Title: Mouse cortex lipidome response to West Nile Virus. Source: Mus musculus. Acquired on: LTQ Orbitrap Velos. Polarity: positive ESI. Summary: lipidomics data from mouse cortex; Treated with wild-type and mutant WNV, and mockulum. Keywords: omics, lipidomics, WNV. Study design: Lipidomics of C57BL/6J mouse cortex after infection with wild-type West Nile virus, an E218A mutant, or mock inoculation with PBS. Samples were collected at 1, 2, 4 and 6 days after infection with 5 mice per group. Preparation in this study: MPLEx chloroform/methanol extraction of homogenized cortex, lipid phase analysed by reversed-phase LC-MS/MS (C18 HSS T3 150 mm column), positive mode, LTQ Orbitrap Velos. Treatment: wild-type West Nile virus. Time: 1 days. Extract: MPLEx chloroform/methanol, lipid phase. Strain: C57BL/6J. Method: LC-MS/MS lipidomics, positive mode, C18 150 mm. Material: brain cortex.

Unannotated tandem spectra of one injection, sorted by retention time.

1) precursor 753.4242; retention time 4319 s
strong (>30%): 735.6353 734.7994 709.6642 694.6592 392.3636 361.3532
medium (5-30%): 693.4980 524.5604 389.2977 364.3442

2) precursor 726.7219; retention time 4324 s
strong (>30%): 709.6367 453.4976 425.4559 424.4091 368.2921 340.3456 339.3486 313.3297 312.3083 311.3077

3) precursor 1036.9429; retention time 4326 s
strong (>30%): 1020.0001 1019.0448 861.8441 847.7877 791.8170 651.5541 623.6097 595.5194 479.4218 451.5300

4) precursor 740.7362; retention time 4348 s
strong (>30%): 599.5893 481.5648 480.5620 453.4462 452.4856 425.4223 424.4206 354.3794 326.2567 298.2175

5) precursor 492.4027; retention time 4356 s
strong (>30%): 447.3204
medium (5-30%): 475.3126 474.4656

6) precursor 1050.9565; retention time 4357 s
strong (>30%): 1033.1001
medium (5-30%): 1033.9877 1023.3629 1021.1472 963.0690 320.3702
weak (<5%): 1021.8721 1006.0863 922.8361

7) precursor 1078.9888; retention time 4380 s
strong (>30%): 1061.2047
medium (5-30%): 1062.2476 1050.3030 1049.1185 1048.4009 1033.2902 1027.1456 933.9679 895.2998 693.4666

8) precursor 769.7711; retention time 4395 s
strong (>30%): 399.9950
medium (5-30%): 677.4774 452.9883 413.2654 315.9052 277.2315 267.9941 259.9208 132.0036 103.0259

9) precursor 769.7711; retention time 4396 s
strong (>30%): 628.5880
medium (5-30%): 752.5063 751.6943 627.6792
weak (<5%): 671.8036 630.0116 509.6852

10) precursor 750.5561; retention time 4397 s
strong (>30%): 732.8063 609.6477 390.3739 365.2990 364.3560
medium (5-30%): 731.5547 705.7406 565.6757 387.3875 361.3224

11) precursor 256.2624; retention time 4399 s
strong (>30%): 239.1219 238.0945 220.0620 214.0671 196.0009
medium (5-30%): 211.1319 210.1636 198.1580 186.0777 171.0954

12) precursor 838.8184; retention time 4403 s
strong (>30%): 820.8231 802.7700 795.6360 791.5627 761.5265 653.5189 651.4175 414.7221 184.0240
medium (5-30%): 789.0917

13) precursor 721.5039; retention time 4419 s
strong (>30%): 703.7905
medium (5-30%): 704.6554 702.8239 663.1271 661.4890 647.6510 580.5259 507.4219 411.3417 184.0609

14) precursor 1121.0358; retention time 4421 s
strong (>30%): 1103.2915 1102.5941 1093.1915 1089.3933 1076.3792 735.9827 707.6861 535.7639 423.4310 381.7975

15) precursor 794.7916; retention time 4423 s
strong (>30%): 654.8269 480.5555 479.5357 452.5063 424.5034 423.4161 409.4426 382.3951 354.3417 353.4006

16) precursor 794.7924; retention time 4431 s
strong (>30%): 777.6473 507.5963 479.5829 381.3809 353.4202 325.2723
medium (5-30%): 653.5665 465.4616 409.3143 297.2476

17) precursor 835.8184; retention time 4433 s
strong (>30%): 818.8571 183.9969
medium (5-30%): 827.4866 818.0443 811.8910 778.7910 776.6926 761.4132 748.5289 550.3868

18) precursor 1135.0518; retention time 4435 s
strong (>30%): 1117.1942 1079.2415 1075.1476
medium (5-30%): 1091.1696 1090.2583 833.7135 828.7261 805.9584 763.5280 560.1219

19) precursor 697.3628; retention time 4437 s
strong (>30%): 680.4510 679.7486 678.9030 323.2582
medium (5-30%): 637.3622 599.6006 580.5847 340.1411 312.3645 305.2894

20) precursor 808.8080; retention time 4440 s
strong (>30%): 508.5651 480.5442 479.5049 452.4761 451.5220 424.4006 423.4566 396.3630 395.3804 367.3719

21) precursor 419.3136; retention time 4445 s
strong (>30%): 401.3873 293.1796 275.0802 127.0153
medium (5-30%): 402.2167 289.0515 149.0449 85.0603
weak (<5%): 383.3116 261.0784

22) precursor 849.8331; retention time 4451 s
strong (>30%): 832.7933 832.1232 826.0288 822.9950 709.8550 609.4648 599.7658 583.3336 549.5221 383.1595

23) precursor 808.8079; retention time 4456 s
strong (>30%): 790.6552 749.6649 646.7943 628.7445 479.5595 184.0834
medium (5-30%): 783.7588 781.0623 577.5438 423.7195

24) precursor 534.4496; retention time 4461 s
strong (>30%): 517.3064 516.3013
medium (5-30%): 518.1819 499.2470 476.1475 475.4425 474.3577 473.0068 449.3403 432.3699

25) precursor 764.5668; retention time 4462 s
strong (>30%): 623.5506
medium (5-30%): 747.7604 184.0119

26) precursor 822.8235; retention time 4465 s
strong (>30%): 508.5843 507.5789 480.5853 479.5660 452.4894 451.4490 381.4164 354.2838 353.3848
medium (5-30%): 382.3569

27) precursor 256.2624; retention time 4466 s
strong (>30%): 239.1455 238.1930
medium (5-30%): 220.2143 214.1303 210.1436 198.0731 197.2332 196.1367 181.1506 158.1131

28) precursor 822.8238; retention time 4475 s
strong (>30%): 805.6945 804.7487 711.4041 576.3749 549.6807 507.4936 255.2007
medium (5-30%): 771.7239 535.4011 353.4284

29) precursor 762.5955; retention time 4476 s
strong (>30%): 183.9893
medium (5-30%): 745.7521 744.7644 663.6475 184.9706
weak (<5%): 577.5481

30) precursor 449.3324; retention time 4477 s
strong (>30%): 432.2756 431.4219 389.2949 291.1648 290.1589
medium (5-30%): 414.3459 413.3837 309.2717 142.1843 141.1501
